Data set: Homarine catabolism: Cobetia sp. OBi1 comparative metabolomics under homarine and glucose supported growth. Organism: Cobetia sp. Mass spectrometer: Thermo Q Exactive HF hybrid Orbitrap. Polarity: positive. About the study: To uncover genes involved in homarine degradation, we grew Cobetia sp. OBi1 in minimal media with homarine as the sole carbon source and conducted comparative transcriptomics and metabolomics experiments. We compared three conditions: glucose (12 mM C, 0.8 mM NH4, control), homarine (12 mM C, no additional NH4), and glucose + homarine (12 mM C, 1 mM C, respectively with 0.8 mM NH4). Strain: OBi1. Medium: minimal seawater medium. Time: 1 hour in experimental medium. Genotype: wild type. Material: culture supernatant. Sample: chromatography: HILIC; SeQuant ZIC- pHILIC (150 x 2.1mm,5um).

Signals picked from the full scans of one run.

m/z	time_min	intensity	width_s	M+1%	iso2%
92.050	5.67	1.9e5	24	-	-
124.031	5.67	1.6e5	5	-	-
60.045	5.73	1.8e5	89	-	-
137.047	5.79	2.0e5	10	-	-
116.108	5.83	1.8e5	7	-	-
74.061	5.83	1.3e5	8	-	-
137.937	5.91	1.6e5	6	-	-
98.097	5.91	1.3e5	55	-	-
105.045	5.91	1.0e5	9	-	-
87.092	5.92	8.8e4	8	-	-
95.025	5.94	1.9e5	53	-	-
339.182	5.95	6.9e4	21	-	-
98.072	5.97	1.3e5	498	-	-
96.056	5.97	9.3e4	11	-	-
210.059	5.97	8.2e4	33	-	-
87.056	5.98	1.8e5	45	-	-
112.062	5.98	1.7e5	21	-	-
123.092	5.98	6.9e4	33	-	-
440.136	5.98	3.6e4	12	-	-
97.077	6.00	2.1e5	112	-	-
95.061	6.00	1.9e5	93	-	-
184.170	6.00	7.7e4	80	-	-
102.067	6.00	4.6e4	12	-	-
75.101	6.01	1.9e5	33	-	-
202.098	6.01	1.8e5	136	-	-
292.015	6.01	9.3e4	68	-	-
290.269	6.01	8.7e4	72	-	-
82.066	6.01	7.1e4	26	-	-
161.096	6.01	4.7e4	43	-	-
294.124	6.03	7.1e4	61	-	-
102.128	6.03	6.9e4	35	-	-
107.061	6.03	5.1e4	19	-	-
164.046	6.03	4.9e4	4	-	-
227.400	6.03	4.8e4	6	-	-
98.985	6.03	4.2e4	55	-	-
181.015	6.03	4.0e4	7	-	-
113.046	6.03	3.1e4	17	-	-
80.050	6.05	9.8e4	84	-	-
105.045	6.05	7.3e4	4	-	-
226.181	6.05	5.3e4	4	-	-
